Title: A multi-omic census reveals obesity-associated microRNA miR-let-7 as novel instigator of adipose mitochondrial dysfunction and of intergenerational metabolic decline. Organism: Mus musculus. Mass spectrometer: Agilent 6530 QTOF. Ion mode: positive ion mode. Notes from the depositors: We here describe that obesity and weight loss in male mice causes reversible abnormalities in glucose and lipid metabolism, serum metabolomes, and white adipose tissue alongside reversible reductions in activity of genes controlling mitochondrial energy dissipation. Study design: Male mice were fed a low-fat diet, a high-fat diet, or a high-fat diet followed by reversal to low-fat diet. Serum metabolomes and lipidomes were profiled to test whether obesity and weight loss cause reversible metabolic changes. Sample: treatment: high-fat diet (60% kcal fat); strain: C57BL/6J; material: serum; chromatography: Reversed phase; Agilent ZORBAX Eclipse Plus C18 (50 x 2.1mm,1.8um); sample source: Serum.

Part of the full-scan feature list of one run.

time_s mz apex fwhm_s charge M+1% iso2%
496 634.874 8.3e3 4 1 13 -
496 770.844 6.9e3 3 1 19 6
496 906.818 5.6e3 2 1 14 8
496 974.804 5.0e3 3 1 22 -
496 1042.792 4.6e3 2 - - -
497 362.925 1.2e4 7 1 7 -
498 425.136 5.4e3 4 1 28 9
498 357.148 1.1e4 3 - - -
498 425.134 6.0e3 3 1 25 12
498 493.124 4.6e3 3 1 25 9
499 922.010 2.5e4 4 1 21 4
501 371.163 7.1e3 2 1 21 -
501 130.159 4.4e3 3 - - -
501 406.203 6.0e3 2 1 33 -
502 256.301 1.3e4 2 1 22 -
502 228.269 1.2e4 2 - - -
502 340.358 5.4e3 2 - - -
502 326.378 4.1e4 2 1 25 3
502 284.331 7.0e3 2 1 26 -
505 457.276 5.8e3 18 - - -
507 419.317 2.4e5 31 1 28 -
509 149.023 9.8e3 54 - - -
510 421.322 1.1e4 23 - - -
510 127.148 5.7e3 65 - - -
513 441.298 2.3e4 32 1 30 -
518 368.426 7.1e3 3 1 31 -
518 457.276 5.1e3 11 - - -
522 442.301 6.3e3 13 - - -
524 275.165 5.6e3 26 - - -
527 275.165 4.4e3 7 1 22 -
530 226.953 4.3e3 4 - - -
531 922.010 5.0e3 7 1 27 9
532 421.319 9.9e3 30 - - -
532 433.329 1.3e4 53 - - -
538 441.294 2.6e4 23 1 30 -
539 419.313 1.9e5 23 - - -
539 275.162 4.5e3 23 - - -
541 101.074 4.8e3 77 - - -
545 103.955 1.1e4 73 - - -
547 144.982 4.0e4 74 - - -
549 102.127 1.0e4 63 - - -
555 146.980 1.8e4 73 - - -
556 326.375 1.3e4 23 - - -
559 226.952 4.4e3 3 - - -
561 441.294 2.2e4 3 - - -
561 433.327 8.4e3 5 1 36 -
563 421.322 8.4e3 15 - - -
564 105.954 5.2e3 72 - - -
570 145.957 1.2e4 7 - - -
570 101.965 6.8e3 7 - - -
570 142.991 4.5e3 6 - - -
571 184.986 8.3e4 6 1 7 39
571 140.995 1.1e4 7 - - -
571 98.962 7.7e3 8 - - -
571 188.979 5.1e3 5 - - -
571 143.959 3.0e4 6 - - -
571 99.969 1.9e4 6 - - -
572 90.508 3.2e4 8 - - -
572 91.505 1.4e4 8 - - -
572 69.995 4.3e3 8 - - -
573 457.273 8.4e3 20 1 31 16
573 859.606 5.3e3 7 1 61 22
576 167.013 9.2e3 6 1 9 -
576 125.986 2.1e4 6 - - -
576 81.521 6.5e3 6 - - -
576 84.960 5.3e3 7 - - -
581 182.985 3.3e4 18 - - -
582 287.890 1.2e4 8 1 15 -
583 141.959 5.6e4 18 1 7 -
583 97.969 1.1e4 18 - - -
586 172.957 1.6e4 3 1 10 38
586 131.930 9.5e3 2 - - -
588 199.978 5.6e3 4 - - -
